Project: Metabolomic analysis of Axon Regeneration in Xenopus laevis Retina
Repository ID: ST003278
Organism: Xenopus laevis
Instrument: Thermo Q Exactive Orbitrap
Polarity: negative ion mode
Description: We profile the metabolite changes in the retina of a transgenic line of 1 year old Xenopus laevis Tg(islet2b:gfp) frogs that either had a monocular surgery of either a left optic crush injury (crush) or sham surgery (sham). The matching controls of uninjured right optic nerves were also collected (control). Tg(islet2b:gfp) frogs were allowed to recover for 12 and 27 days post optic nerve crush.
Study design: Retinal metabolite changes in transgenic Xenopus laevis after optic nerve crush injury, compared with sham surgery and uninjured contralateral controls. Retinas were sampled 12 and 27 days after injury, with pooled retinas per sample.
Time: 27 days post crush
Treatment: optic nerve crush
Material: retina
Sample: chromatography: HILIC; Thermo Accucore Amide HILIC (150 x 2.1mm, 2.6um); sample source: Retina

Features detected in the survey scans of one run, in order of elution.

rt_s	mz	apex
213	182.8961	9.9e3
213	118.0134	8.5e3
213	125.8980	7.8e3
213	345.1835	7.5e3
213	197.8026	7.3e3
213	307.9607	6.9e3
213	236.0958	6.0e3
213	196.9464	5.9e3
213	204.9436	5.9e3
213	126.8799	5.8e3
213	172.0841	5.4e3
213	185.8650	5.2e3
213	222.8295	5.1e3
213	220.8139	4.7e3
213	88.0027	4.5e3
213	258.9160	4.4e3
213	118.9297	4.4e3
213	321.1028	4.3e3
213	104.9527	4.2e3
213	170.9434	4.2e3
213	214.8795	4.1e3
213	253.8268	4.1e3
213	197.0311	4.1e3
213	181.8992	4.0e3
213	202.8020	4.0e3
213	119.9459	4.0e3
213	368.0841	3.8e3
213	182.0219	3.7e3
213	352.0728	3.7e3
213	267.9530	3.4e3
213	203.8439	3.3e3
213	297.8693	3.2e3
213	146.9650	3.0e3
213	174.8641	3.0e3
213	171.0071	2.9e3
213	219.0903	2.9e3
213	309.9584	2.9e3
213	152.9246	2.8e3
213	258.8190	2.8e3
213	288.0878	2.8e3
213	329.1315	2.6e3
213	224.0771	2.4e3
213	339.2001	2.4e3
213	98.9055	2.3e3
213	122.9746	2.3e3
213	135.0748	2.3e3
213	230.0071	2.1e3
213	272.0622	2.1e3
213	182.8994	2.0e3
213	75.0074	2.0e3
213	232.9317	1.9e3
213	408.1791	1.9e3
213	197.9627	1.9e3
213	184.0189	1.8e3
213	436.0714	1.8e3
213	160.0066	1.8e3
213	299.8662	1.8e3
215	186.1030	2.4e4
215	384.9357	7.6e3
215	139.0009	7.2e3
215	157.8701	6.4e3
215	130.9556	5.2e3
215	452.9229	4.1e3
215	150.9407	3.7e3
215	157.9667	3.3e3
215	128.8770	3.3e3
215	107.9846	2.7e3
215	144.8927	2.5e3
215	306.9194	2.5e3
215	169.8732	2.4e3
215	87.7050	2.3e3
215	179.8412	2.2e3
215	167.9310	2.0e3
215	91.8757	1.8e3
216	158.8458	1.7e4
216	157.8717	1.4e4
216	206.0124	6.4e3
221	144.9908	1.0e4
221	156.0556	2.7e3
224	524.2784	3.3e4
224	186.1030	1.9e4
224	128.9585	1.7e4
224	138.8591	1.5e4
224	135.9700	1.3e4
224	180.8989	9.6e3
224	107.9926	8.3e3
224	146.9377	5.4e3
224	129.9747	5.4e3
224	498.2629	3.6e3
224	179.9020	2.9e3
224	500.2787	2.9e3
224	268.0763	2.3e3
224	234.9874	2.1e3
228	92.0058	3.1e4
228	105.0181	9.1e3
228	137.0081	5.9e3
228	88.0027	3.0e3
230	180.9724	3.0e4
230	190.9278	2.3e4
230	248.9605	2.1e4
230	128.9585	2.1e4
230	316.9480	1.1e4
230	129.9747	7.2e3
230	189.9310	7.1e3
230	384.9357	5.3e3
230	332.9222	4.0e3
230	94.9796	3.9e3
230	136.9088	2.0e3
234	105.0181	7.4e3
239	248.9604	3.9e4
239	128.9585	3.3e4
239	164.8353	2.6e4
239	231.9314	1.7e4
239	421.2268	1.7e4
239	137.0081	1.5e4
239	612.3311	1.3e4
239	138.8591	1.2e4
239	146.9376	1.1e4
239	245.9472	8.0e3
239	151.0252	7.9e3
239	196.0469	7.3e3
239	102.9556	7.1e3
239	262.9762	4.5e3
239	157.8716	4.5e3
239	187.8602	4.2e3
239	142.8956	4.0e3
239	80.9731	3.7e3
239	176.8166	3.3e3
239	112.9822	3.2e3
239	228.9938	2.8e3
239	556.3178	2.4e3
239	309.1015	1.9e3
243	332.9220	6.5e3
243	192.9282	4.2e3
243	538.3153	4.2e3
243	540.3312	3.4e3
243	146.9650	3.3e3
243	118.0134	3.3e3
243	155.9696	3.0e3
243	94.9796	2.2e3
244	248.9604	3.8e4
244	84.9499	3.6e4
244	150.0412	3.3e4
244	148.0064	2.7e4
244	189.9309	2.7e4
244	170.8701	2.4e4
244	180.8989	2.1e4
244	316.9480	1.9e4
244	421.2269	1.9e4
244	231.9315	1.7e4
244	172.8671	1.6e4
244	612.3313	1.4e4
244	146.9376	1.2e4
244	186.1030	1.2e4
244	138.8591	1.2e4
244	264.9345	1.1e4
244	102.9556	1.0e4
244	384.9357	1.0e4
244	135.9700	1.0e4
244	566.3466	8.2e3
244	186.0013	7.9e3
244	186.0182	7.5e3
244	158.9777	7.1e3
244	204.9436	7.0e3
244	196.9464	6.9e3
244	170.9434	6.9e3
244	267.9530	6.7e3
244	151.0252	6.6e3
244	238.9315	6.0e3
244	267.0736	5.9e3
244	182.8960	5.9e3
244	127.0002	5.4e3
244	452.9230	4.8e3
244	104.9527	4.6e3
244	249.9420	4.5e3
244	89.0231	4.1e3
244	235.9259	4.0e3
244	172.0833	4.0e3
244	172.9406	3.6e3
244	119.9458	3.4e3
244	188.9325	3.4e3
244	206.0124	3.2e3
244	203.9467	3.2e3
244	178.0172	3.1e3
244	298.9432	3.1e3
244	311.1689	3.0e3
244	400.9095	3.0e3
244	306.9194	2.9e3
244	520.9103	2.7e3
244	260.1405	2.7e3
244	270.0653	2.4e3
244	150.9406	2.4e3
244	339.2000	2.4e3
244	313.0792	2.4e3
244	194.9237	2.4e3
244	303.0504	2.3e3
244	192.0508	2.3e3
244	194.1028	2.3e3
244	240.9286	2.2e3
244	307.9609	2.2e3
